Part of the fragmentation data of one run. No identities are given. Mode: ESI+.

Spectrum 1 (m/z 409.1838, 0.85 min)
m/e: 142.087; 154.998; 171.138; 229.071; 265.163; 267.096; 330.986; 339.228; 349.184; 357.231; 357.911; 383.977; 407.189; 409.187
rel_int: 9; 9; 10; 10; 10; 10; 9; 12; 19; 10; 11; 11; 100; 89

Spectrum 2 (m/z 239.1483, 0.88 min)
m/e: 89.057; 133.086; 134.089; 151.099; 169.960; 170.916; 175.079; 178.118; 186.936; 193.958; 195.085; 214.930; 228.045; 239.145
rel_int: 100; 77; 18; 27; 19; 32; 15; 15; 15; 14; 15; 19; 18; 56

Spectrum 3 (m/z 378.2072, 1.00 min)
m/e: 95.084; 129.992; 161.009; 164.997; 174.069; 227.203; 265.109; 267.073; 326.373; 333.116; 333.205; 353.172; 355.193; 356.184
rel_int: 14; 13; 17; 19; 16; 12; 15; 11; 13; 13; 13; 24; 100; 28

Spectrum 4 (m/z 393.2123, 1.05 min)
m/e: 125.982; 149.022; 181.072; 227.210; 251.079; 277.095; 283.099; 327.165; 329.185; 347.186; 356.933; 365.193; 377.173; 393.209
rel_int: 5; 15; 5; 4; 5; 6; 6; 9; 5; 8; 5; 9; 5; 100

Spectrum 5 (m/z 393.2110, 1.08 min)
m/e: 92.056; 139.015; 149.021; 151.982; 163.043; 167.034; 218.998; 307.140; 326.151; 329.182; 337.150; 347.188; 360.837; 393.210
rel_int: 5; 4; 10; 5; 4; 9; 5; 5; 8; 9; 6; 26; 5; 100

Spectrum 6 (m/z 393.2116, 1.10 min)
m/e: 149.023; 171.029; 178.084; 232.122; 247.179; 295.087; 327.159; 329.174; 347.182; 349.194; 365.199; 370.204; 371.194; 393.210
rel_int: 4; 3; 3; 5; 3; 3; 3; 10; 7; 5; 4; 3; 3; 100

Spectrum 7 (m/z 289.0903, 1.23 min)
m/e: 107.050; 113.061; 143.117; 149.134; 151.025; 206.944; 217.109; 231.083; 232.975; 246.901; 267.019; 267.077; 287.143; 289.088
rel_int: 6; 8; 8; 10; 8; 8; 7; 6; 7; 8; 8; 7; 8; 100

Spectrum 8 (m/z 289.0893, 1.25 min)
m/e: 99.041; 119.085; 126.072; 148.075; 165.058; 173.986; 181.918; 202.947; 221.072; 231.138; 237.041; 243.145; 265.046; 289.089
rel_int: 13; 14; 16; 15; 16; 16; 13; 14; 14; 14; 16; 15; 15; 100

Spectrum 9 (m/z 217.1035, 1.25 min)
m/e: 77.038; 101.072; 142.060; 147.919; 164.989; 171.092; 172.990; 173.085; 175.066; 188.974; 198.903; 201.094; 206.938; 217.103
rel_int: 8; 9; 10; 6; 7; 8; 8; 7; 13; 8; 6; 12; 7; 100

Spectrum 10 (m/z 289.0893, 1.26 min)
m/e: 129.050; 150.136; 152.972; 172.062; 179.057; 183.118; 194.966; 221.073; 225.058; 244.063; 269.167; 272.204; 287.164; 289.089
rel_int: 7; 12; 7; 8; 8; 8; 8; 10; 9; 7; 7; 11; 9; 100

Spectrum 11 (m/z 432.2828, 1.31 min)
m/e: 89.057; 107.087; 133.087; 145.073; 177.111; 207.019; 221.139; 278.049; 410.874; 415.260; 416.253; 417.135; 426.272; 432.286
rel_int: 51; 17; 56; 14; 47; 14; 14; 16; 16; 100; 14; 15; 15; 15

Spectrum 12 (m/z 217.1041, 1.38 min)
m/e: 84.959; 88.949; 127.077; 133.926; 144.078; 145.088; 146.096; 159.112; 170.036; 171.095; 179.001; 197.916; 207.068; 217.104
rel_int: 36; 17; 16; 19; 19; 16; 16; 15; 23; 15; 14; 14; 23; 100

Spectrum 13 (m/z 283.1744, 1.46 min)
m/e: 81.068; 89.058; 95.086; 97.100; 133.085; 151.149; 165.161; 171.127; 177.114; 182.129; 217.047; 260.950; 281.248; 283.176
rel_int: 27; 73; 31; 18; 100; 18; 18; 14; 22; 15; 15; 19; 17; 55

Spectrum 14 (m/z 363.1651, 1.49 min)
m/e: 133.054; 157.118; 161.067; 162.963; 164.106; 174.117; 254.841; 255.102; 289.063; 304.864; 324.036; 324.967; 333.979; 363.162
rel_int: 17; 16; 19; 16; 18; 17; 16; 17; 18; 18; 19; 17; 17; 100

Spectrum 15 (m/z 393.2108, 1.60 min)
m/e: 139.021; 149.023; 162.935; 181.078; 201.860; 226.097; 327.183; 328.152; 334.079; 336.918; 347.182; 370.005; 390.154; 393.208
rel_int: 6; 10; 5; 7; 5; 6; 5; 5; 5; 5; 11; 5; 4; 100

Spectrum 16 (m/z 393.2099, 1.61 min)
m/e: 87.077; 116.966; 128.957; 140.965; 149.023; 149.058; 233.100; 261.978; 289.017; 325.144; 330.184; 347.191; 376.111; 393.209
rel_int: 4; 4; 4; 3; 5; 3; 4; 4; 4; 4; 5; 7; 5; 100

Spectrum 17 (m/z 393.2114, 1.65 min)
m/e: 95.050; 117.072; 128.052; 140.995; 149.024; 165.045; 168.099; 168.995; 185.113; 305.131; 329.181; 347.194; 355.197; 393.209
rel_int: 4; 5; 4; 4; 12; 6; 4; 4; 4; 6; 5; 9; 4; 100

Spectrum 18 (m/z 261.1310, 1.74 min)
m/e: 84.077; 113.060; 135.067; 154.929; 154.995; 164.982; 169.013; 188.943; 190.012; 215.035; 235.051; 237.014; 259.250; 261.133
rel_int: 13; 8; 11; 8; 8; 8; 13; 7; 9; 10; 7; 7; 7; 100

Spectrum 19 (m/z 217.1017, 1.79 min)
m/e: 84.962; 102.970; 113.963; 143.038; 144.080; 154.994; 159.053; 161.065; 173.081; 180.148; 180.911; 189.040; 207.057; 217.101
rel_int: 9; 10; 17; 10; 40; 10; 13; 11; 13; 11; 11; 9; 13; 100

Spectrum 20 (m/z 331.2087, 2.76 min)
m/e: 89.043; 89.058; 95.087; 123.112; 124.078; 131.074; 179.096; 183.101; 227.204; 295.092; 296.098; 329.150; 329.192; 331.208
rel_int: 4; 11; 4; 3; 4; 4; 4; 4; 6; 4; 4; 7; 15; 100

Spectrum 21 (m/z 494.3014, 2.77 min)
m/e: 80.053; 87.043; 89.058; 102.068; 111.071; 124.080; 133.085; 146.094; 155.099; 168.108; 175.093; 177.113; 188.105; 221.136
rel_int: 18; 10; 100; 11; 6; 19; 81; 14; 21; 8; 7; 25; 7; 9

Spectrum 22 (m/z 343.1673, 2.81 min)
m/e: 89.061; 115.079; 139.113; 166.133; 173.075; 175.092; 177.112; 178.118; 190.070; 191.103; 212.950; 323.213; 341.161; 343.169
rel_int: 4; 5; 4; 3; 3; 3; 3; 3; 3; 4; 3; 3; 5; 100

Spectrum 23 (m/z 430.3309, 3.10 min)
m/e: 89.061; 107.048; 128.071; 137.058; 149.132; 161.132; 175.116; 207.097; 236.115; 255.209; 428.195; 428.236; 428.309; 430.332
rel_int: 14; 8; 13; 6; 6; 12; 9; 7; 6; 6; 15; 7; 10; 100

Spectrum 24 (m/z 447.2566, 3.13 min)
m/e: 128.070; 149.023; 161.132; 193.049; 237.074; 385.095; 428.316; 429.122; 429.321; 430.332; 431.334; 444.345; 445.276; 447.256
rel_int: 15; 9; 6; 13; 9; 4; 28; 3; 7; 41; 9; 8; 3; 100

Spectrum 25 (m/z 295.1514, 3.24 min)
m/e: 74.931; 82.066; 93.067; 95.085; 105.032; 133.102; 164.073; 197.126; 233.187; 235.132; 237.110; 250.135; 275.197; 295.152
rel_int: 8; 9; 8; 11; 11; 12; 8; 8; 12; 24; 11; 10; 14; 100

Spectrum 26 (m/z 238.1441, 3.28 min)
m/e: 95.086; 107.084; 109.062; 119.089; 133.085; 135.079; 136.113; 137.094; 148.075; 150.126; 178.123; 215.230; 231.104; 238.144
rel_int: 3; 2; 6; 4; 2; 2; 23; 4; 19; 4; 81; 3; 2; 100

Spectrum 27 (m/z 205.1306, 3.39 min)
m/e: 141.047; 141.119; 144.001; 146.083; 178.120; 205.129
rel_int: 13; 5; 17; 11; 52; 100

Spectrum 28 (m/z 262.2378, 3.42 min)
m/e: 88.070; 145.062; 169.055; 170.185; 177.124; 193.136; 203.088; 214.217; 215.219; 220.116; 244.221; 260.220; 260.252; 262.239
rel_int: 8; 7; 5; 5; 6; 6; 6; 21; 8; 6; 5; 14; 6; 100

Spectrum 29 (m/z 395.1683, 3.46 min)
m/e: 93.071; 105.066; 151.109; 161.075; 224.108; 238.186; 268.187; 335.144; 337.180; 349.201; 376.220; 393.210; 393.299; 395.170
rel_int: 10; 14; 8; 6; 6; 6; 8; 19; 9; 6; 6; 20; 20; 100

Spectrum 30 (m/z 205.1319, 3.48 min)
m/e: 81.068; 95.060; 99.974; 119.083; 121.029; 134.997; 177.015; 178.124; 180.019; 205.134
rel_int: 9; 11; 8; 9; 15; 10; 13; 14; 7; 100

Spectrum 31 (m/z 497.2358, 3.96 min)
m/e: 89.058; 93.069; 119.087; 145.102; 171.138; 175.147; 315.192; 375.214; 377.195; 435.234; 437.210; 494.356; 495.256; 497.234
rel_int: 4; 4; 5; 4; 14; 12; 7; 4; 3; 15; 13; 4; 90; 100

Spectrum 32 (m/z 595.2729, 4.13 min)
m/e: 89.058; 119.083; 131.086; 133.085; 135.118; 143.085; 159.113; 234.970; 269.213; 287.140; 415.207; 475.236; 535.249; 595.271
rel_int: 12; 10; 6; 9; 9; 7; 10; 6; 12; 6; 10; 8; 10; 100

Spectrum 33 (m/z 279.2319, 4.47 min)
m/e: 81.069; 82.072; 95.085; 109.100; 110.105; 123.117; 137.132; 151.111; 151.148; 177.128; 209.152; 223.165; 261.224; 279.232
rel_int: 44; 8; 61; 40; 8; 34; 16; 8; 8; 6; 8; 14; 7; 100

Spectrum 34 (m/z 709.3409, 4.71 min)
m/e: 135.079; 143.082; 184.073; 297.243; 349.214; 409.236; 469.262; 470.260; 529.275; 589.306; 649.320; 705.440; 707.422; 709.340
rel_int: 5; 5; 6; 9; 6; 15; 13; 6; 12; 8; 6; 7; 100; 77

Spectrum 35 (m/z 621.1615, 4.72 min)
m/e: 89.058; 124.083; 133.084; 149.023; 150.028; 193.049; 237.076; 385.087; 563.291; 577.134; 578.370; 618.389; 619.365; 621.159
rel_int: 3; 2; 3; 28; 3; 15; 5; 2; 2; 4; 2; 5; 100; 40

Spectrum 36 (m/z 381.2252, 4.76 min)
m/e: 95.084; 107.083; 108.092; 135.117; 156.075; 261.182; 273.996; 301.249; 319.231; 321.202; 322.203; 379.240; 379.300; 381.225
rel_int: 4; 2; 2; 2; 2; 4; 2; 2; 2; 26; 4; 3; 3; 100

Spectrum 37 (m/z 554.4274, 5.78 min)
m/e: 89.059; 133.085; 227.200; 255.232; 256.236; 537.402; 554.428
rel_int: 3; 5; 3; 100; 14; 6; 3

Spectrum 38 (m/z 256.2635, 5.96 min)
m/e: 88.074; 145.099; 167.090; 214.256; 215.212; 215.256; 231.088; 240.235; 241.180; 246.856; 256.264
rel_int: 10; 2; 2; 1; 1; 1; 1; 1; 1; 1; 100

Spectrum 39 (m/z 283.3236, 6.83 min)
m/e: 83.102; 85.119; 95.104; 97.120; 125.123; 135.145; 139.140; 149.164; 153.159; 163.183; 167.178; 247.294; 265.309; 283.324
rel_int: 48; 44; 62; 57; 49; 43; 49; 69; 46; 51; 38; 100; 72; 53

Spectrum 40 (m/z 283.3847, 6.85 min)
m/e: 81.104; 83.120; 93.109; 95.126; 97.106; 107.131; 109.146; 111.127; 121.152; 135.173; 139.170; 143.166; 149.196; 167.214
rel_int: 43; 100; 39; 52; 49; 39; 47; 31; 69; 68; 50; 31; 51; 61

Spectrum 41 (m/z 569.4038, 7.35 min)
m/e: 311.293; 312.297; 369.226; 567.417; 569.403
rel_int: 2; 1; 1; 1; 100

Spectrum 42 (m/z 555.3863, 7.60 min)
m/e: 133.086; 159.116; 177.112; 271.118; 311.293; 313.302; 535.456; 553.403; 555.386
rel_int: 1; 1; 1; 1; 1; 1; 1; 1; 100

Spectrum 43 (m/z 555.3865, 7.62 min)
m/e: 81.069; 89.059; 95.085; 119.083; 121.100; 133.085; 133.100; 161.130; 175.149; 227.203; 312.296; 535.457; 553.432; 555.386
rel_int: 1; 1; 1; 1; 1; 1; 1; 1; 1; 1; 1; 1; 1; 100

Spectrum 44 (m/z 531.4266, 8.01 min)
m/e: 85.100; 109.102; 143.015; 171.138; 172.140; 199.169; 200.173; 227.201; 228.206; 229.209; 255.231; 256.236; 283.259
rel_int: 3; 2; 3; 100; 12; 64; 12; 75; 13; 2; 91; 14; 3

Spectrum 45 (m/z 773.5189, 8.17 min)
m/e: 95.083; 117.090; 171.138; 175.134; 227.201; 228.204; 255.229; 273.188; 283.264; 309.281; 629.385; 769.556; 771.517; 773.520
rel_int: 2; 5; 15; 2; 62; 3; 3; 2; 17; 3; 2; 2; 7; 100

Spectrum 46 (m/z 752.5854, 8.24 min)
m/e: 171.138; 199.170; 227.201; 228.204; 255.232; 283.264; 752.589
rel_int: 7; 10; 100; 15; 11; 8; 18

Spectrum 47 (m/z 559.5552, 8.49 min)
m/e: 171.168; 199.203; 227.240; 228.243; 255.276; 283.313
rel_int: 4; 10; 100; 11; 10; 5

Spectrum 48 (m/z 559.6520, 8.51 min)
m/e: 171.198; 172.202; 199.239; 227.279; 228.283; 255.322; 538.713
rel_int: 27; 3; 14; 100; 11; 9; 3

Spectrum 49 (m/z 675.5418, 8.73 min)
m/e: 227.201; 228.204; 255.232; 256.235
rel_int: 100; 16; 97; 15

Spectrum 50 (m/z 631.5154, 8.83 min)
m/e: 227.200; 228.204; 255.232; 256.234
rel_int: 99; 11; 100; 13

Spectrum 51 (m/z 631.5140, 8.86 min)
m/e: 199.170; 227.200; 228.204; 255.232; 256.235; 283.263
rel_int: 7; 96; 11; 100; 15; 8

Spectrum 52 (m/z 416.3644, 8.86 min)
m/e: 95.084; 122.072; 123.081; 135.081; 150.067; 151.075; 152.079; 163.111; 176.084; 177.091; 191.107; 192.109; 205.122; 416.365
rel_int: 2; 5; 10; 4; 20; 100; 13; 2; 2; 6; 14; 4; 5; 80

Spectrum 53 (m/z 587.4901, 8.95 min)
m/e: 199.170; 227.201; 228.205; 255.232; 256.236; 283.264
rel_int: 5; 97; 12; 100; 15; 6

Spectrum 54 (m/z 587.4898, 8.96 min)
m/e: 83.085; 109.100; 199.169; 227.201; 228.205; 255.233; 256.236; 257.237; 283.263
rel_int: 2; 3; 12; 93; 12; 100; 16; 2; 12

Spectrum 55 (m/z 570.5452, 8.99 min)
m/e: 254.285; 266.282; 267.289; 268.264; 284.295; 285.296; 298.305; 302.305; 534.527; 535.530; 552.537; 553.538; 554.541; 570.547
rel_int: 13; 16; 7; 10; 39; 10; 5; 7; 18; 6; 100; 32; 6; 63

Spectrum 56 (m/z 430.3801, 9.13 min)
m/e: 119.086; 121.064; 135.080; 136.088; 137.095; 163.110; 164.084; 165.090; 166.095; 177.092; 191.107; 205.123; 233.153; 430.379
rel_int: 5; 8; 7; 7; 12; 13; 26; 100; 12; 15; 8; 10; 5; 82

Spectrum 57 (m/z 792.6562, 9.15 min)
m/e: 171.140; 199.170; 227.200; 228.205; 255.232; 256.236; 283.264; 284.267; 309.283; 310.283; 311.291; 789.619; 790.633; 792.658
rel_int: 2; 5; 64; 11; 42; 6; 60; 11; 6; 2; 6; 8; 5; 100

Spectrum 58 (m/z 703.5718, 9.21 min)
m/e: 227.201; 228.203; 255.232; 256.234; 283.263; 284.267
rel_int: 100; 11; 92; 15; 92; 16

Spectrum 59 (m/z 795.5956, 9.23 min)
m/e: 227.200; 228.203; 255.230; 256.234; 283.263; 284.268; 309.275; 310.280; 311.288; 792.543; 792.653; 793.506; 793.652; 795.596
rel_int: 11; 3; 5; 1; 9; 3; 2; 2; 1; 1; 12; 1; 18; 100

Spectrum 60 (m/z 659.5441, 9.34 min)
m/e: 95.083; 199.168; 227.201; 228.204; 255.233; 256.237; 283.264; 284.265; 311.296; 312.300; 356.277; 448.411; 657.350; 657.455
rel_int: 8; 20; 100; 22; 45; 7; 84; 25; 23; 4; 4; 4; 4; 3

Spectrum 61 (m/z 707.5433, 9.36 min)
m/e: 81.068; 83.086; 227.202; 228.204; 283.264; 378.091; 425.293; 704.500; 704.588; 705.452; 705.508; 705.614; 705.658; 707.543
rel_int: 1; 2; 5; 2; 3; 1; 1; 2; 2; 1; 2; 1; 2; 100

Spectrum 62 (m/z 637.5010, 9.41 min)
m/e: 89.057; 149.138; 175.106; 185.131; 228.202; 245.188; 283.265; 298.286; 367.378; 371.274; 400.279; 400.761; 634.489; 637.502
rel_int: 4; 3; 3; 4; 3; 3; 3; 3; 3; 3; 3; 3; 5; 100

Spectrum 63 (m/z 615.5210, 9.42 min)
m/e: 95.087; 123.115; 133.091; 199.164; 227.201; 228.178; 228.203; 255.231; 256.230; 283.265; 284.266; 311.290; 334.271; 613.341
rel_int: 4; 3; 3; 3; 83; 3; 12; 68; 5; 100; 15; 5; 3; 6

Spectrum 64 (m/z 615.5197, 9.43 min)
m/e: 99.118; 165.163; 199.163; 227.200; 228.206; 229.205; 255.229; 256.233; 283.263; 284.267; 311.297; 325.250; 612.650; 613.343
rel_int: 3; 3; 5; 63; 15; 5; 53; 7; 100; 10; 9; 4; 3; 4

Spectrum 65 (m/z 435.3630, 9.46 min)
m/e: 83.053; 98.984; 116.994; 262.214; 308.231; 379.315; 433.431
rel_int: 5; 100; 7; 2; 3; 2; 4

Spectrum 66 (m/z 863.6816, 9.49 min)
m/e: 227.200; 228.203; 255.231; 256.233; 283.263; 284.264; 311.295; 312.297; 460.222
rel_int: 100; 13; 75; 10; 63; 11; 72; 24; 3

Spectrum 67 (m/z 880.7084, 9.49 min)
m/e: 227.200; 228.203; 255.229; 256.224; 283.265; 284.267; 285.262; 311.294; 312.302; 313.289; 447.205; 547.234; 607.245; 880.707
rel_int: 84; 18; 46; 5; 75; 39; 5; 100; 28; 4; 4; 6; 4; 89

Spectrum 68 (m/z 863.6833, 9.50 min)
m/e: 89.061; 198.063; 227.200; 228.197; 241.212; 255.233; 256.237; 271.231; 283.263; 284.271; 311.295; 312.294; 443.373; 533.255
rel_int: 5; 5; 100; 10; 5; 51; 9; 5; 35; 9; 96; 22; 5; 11

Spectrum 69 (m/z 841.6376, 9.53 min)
m/e: 227.202; 228.205; 255.231; 256.233; 283.264; 284.267; 311.293; 837.688; 838.694; 841.637
rel_int: 2; 1; 3; 1; 2; 1; 1; 2; 2; 100

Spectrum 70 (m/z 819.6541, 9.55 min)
m/e: 79.050; 95.083; 150.150; 227.201; 228.207; 255.231; 256.239; 283.261; 284.264; 299.247; 311.294; 312.298; 327.307; 359.276
rel_int: 3; 4; 3; 100; 14; 81; 14; 57; 17; 3; 92; 11; 3; 3

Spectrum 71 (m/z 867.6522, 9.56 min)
m/e: 445.203; 446.207; 447.223; 459.221; 460.224; 461.228; 533.258; 534.263; 592.272; 593.273; 594.275; 864.708; 865.708; 867.652
rel_int: 13; 16; 12; 17; 27; 19; 35; 16; 17; 66; 16; 19; 13; 100

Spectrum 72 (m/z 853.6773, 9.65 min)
m/e: 227.194; 246.015; 259.171; 283.262; 284.266; 311.293; 312.298; 331.170; 569.411; 849.641; 849.732; 851.534; 851.671; 853.671
rel_int: 1; 1; 1; 2; 1; 3; 2; 1; 1; 2; 3; 2; 1; 100

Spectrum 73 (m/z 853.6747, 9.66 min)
m/e: 197.081; 214.142; 215.122; 255.223; 283.254; 306.271; 311.294; 313.292; 433.287; 569.409; 571.349; 591.650; 851.654; 853.674
rel_int: 1; 1; 1; 1; 2; 1; 2; 1; 1; 1; 1; 1; 2; 100

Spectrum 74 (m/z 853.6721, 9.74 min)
m/e: 283.260; 311.292; 312.295; 569.407; 849.733; 850.738; 853.671
rel_int: 1; 1; 1; 1; 1; 1; 100

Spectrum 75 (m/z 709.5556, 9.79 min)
m/e: 129.081; 198.119; 255.231; 267.872; 312.293; 320.297; 363.267; 368.376; 412.306; 415.973; 675.088; 706.539; 707.012; 709.557
rel_int: 1; 1; 1; 2; 1; 1; 1; 2; 3; 1; 2; 2; 2; 100

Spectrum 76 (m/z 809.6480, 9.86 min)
m/e: 86.864; 229.104; 264.271; 283.265; 312.301; 437.313; 525.377; 553.409; 805.555; 806.533; 807.272; 807.630; 809.646
rel_int: 1; 1; 1; 1; 1; 1; 1; 1; 1; 1; 1; 1; 100

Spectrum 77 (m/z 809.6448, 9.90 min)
m/e: 283.263; 284.267; 311.295; 553.404; 805.695; 809.647
rel_int: 1; 1; 1; 1; 1; 100

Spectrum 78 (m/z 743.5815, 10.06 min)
m/e: 135.109; 138.133; 177.167; 191.180; 206.137; 247.209; 306.288; 308.287; 309.277; 326.807; 454.282; 542.352; 740.598; 743.580
rel_int: 3; 3; 3; 3; 5; 3; 3; 3; 4; 2; 3; 2; 3; 100

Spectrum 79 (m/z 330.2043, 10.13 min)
m/e: 81.069; 83.060; 83.083; 115.073; 124.085; 148.092; 165.111; 167.118; 187.068; 207.125; 208.129; 230.133; 231.143; 306.898
rel_int: 22; 33; 8; 8; 100; 9; 33; 11; 8; 93; 24; 8; 11; 8

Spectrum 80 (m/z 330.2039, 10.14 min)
m/e: 83.065; 120.983; 123.116; 124.086; 165.111; 166.103; 190.103; 207.124; 208.127; 214.875; 230.137; 300.912; 307.290; 328.138
rel_int: 9; 8; 9; 57; 37; 16; 13; 100; 28; 12; 23; 9; 12; 10

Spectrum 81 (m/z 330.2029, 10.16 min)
m/e: 95.082; 109.102; 124.087; 165.111; 189.112; 207.123; 208.121; 218.906; 225.912; 237.910; 244.090; 247.861; 308.898; 310.924
rel_int: 6; 7; 28; 28; 7; 100; 14; 7; 8; 7; 8; 7; 18; 9

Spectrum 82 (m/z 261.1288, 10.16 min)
m/e: 109.101; 110.069; 185.890; 208.885; 211.893; 215.894; 226.944; 230.870; 236.876; 242.047; 243.152; 261.131
rel_int: 9; 10; 9; 10; 8; 14; 8; 10; 10; 12; 10; 100

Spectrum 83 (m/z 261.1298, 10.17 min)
m/e: 119.957; 120.032; 142.963; 152.989; 171.000; 175.118; 211.011; 218.929; 226.879; 228.896; 234.086; 234.898; 259.121; 261.131
rel_int: 10; 11; 10; 11; 14; 11; 9; 8; 12; 15; 14; 8; 15; 100

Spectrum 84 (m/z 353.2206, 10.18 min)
m/e: 121.967; 124.087; 129.095; 148.087; 149.138; 159.110; 173.091; 193.120; 212.887; 230.142; 319.804; 332.867; 345.234; 353.225
rel_int: 10; 36; 10; 62; 10; 8; 11; 10; 10; 100; 10; 14; 11; 22

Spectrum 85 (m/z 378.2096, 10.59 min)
m/e: 168.997; 190.877; 271.109; 289.832; 303.851; 314.149; 325.976; 331.862; 335.165; 335.821; 351.176; 353.189; 355.190; 356.193
rel_int: 19; 23; 17; 15; 14; 20; 15; 21; 31; 15; 16; 22; 100; 18

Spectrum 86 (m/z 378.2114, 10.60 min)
m/e: 121.100; 227.201; 276.895; 313.060; 315.160; 335.169; 336.176; 336.318; 337.180; 338.186; 353.189; 355.190; 356.199; 357.205
rel_int: 9; 29; 11; 10; 10; 31; 10; 10; 37; 12; 39; 100; 21; 10

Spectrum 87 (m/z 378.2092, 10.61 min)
m/e: 164.999; 227.202; 281.095; 284.101; 316.808; 331.129; 335.167; 336.173; 337.183; 351.169; 353.190; 354.177; 355.192; 356.204
rel_int: 16; 15; 8; 10; 10; 13; 46; 14; 16; 8; 30; 8; 100; 18

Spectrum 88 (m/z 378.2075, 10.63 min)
m/e: 149.008; 164.998; 189.040; 229.067; 269.083; 276.899; 288.876; 313.846; 335.162; 336.175; 337.181; 337.886; 353.176; 355.192
rel_int: 15; 14; 18; 14; 16; 21; 13; 13; 56; 15; 13; 15; 15; 100

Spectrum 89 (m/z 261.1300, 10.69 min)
m/e: 81.069; 113.962; 146.972; 148.969; 169.016; 171.963; 186.930; 218.998; 219.034; 231.895; 233.901; 237.916; 259.108; 261.130
rel_int: 19; 10; 13; 12; 10; 11; 13; 22; 16; 13; 16; 13; 10; 100

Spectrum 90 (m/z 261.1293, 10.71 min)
m/e: 141.128; 158.992; 171.867; 196.916; 209.012; 214.931; 216.903; 229.154; 237.050; 237.910; 237.955; 253.852; 255.920; 261.132
rel_int: 13; 9; 10; 21; 17; 11; 9; 11; 9; 12; 12; 11; 9; 100

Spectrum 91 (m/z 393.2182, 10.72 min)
m/e: 149.024; 152.998; 163.012; 327.159; 329.176; 332.135; 339.372; 345.193; 347.184; 348.187; 365.200; 367.211; 370.208; 371.189
rel_int: 50; 13; 12; 13; 29; 14; 13; 12; 100; 22; 40; 23; 13; 12

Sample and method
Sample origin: Homo sapiens
Instrument: maXis
Study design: Fecal swab extracts from American Gut participants were profiled by untargeted LC-MS/MS. The design compares people who eat more than 30 types of plants per week with those who eat fewer than 10.
Preparation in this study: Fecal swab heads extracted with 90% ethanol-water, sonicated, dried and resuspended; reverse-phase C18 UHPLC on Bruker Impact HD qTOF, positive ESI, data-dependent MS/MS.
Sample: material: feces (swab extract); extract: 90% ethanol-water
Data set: AMG Veg 500 09222016
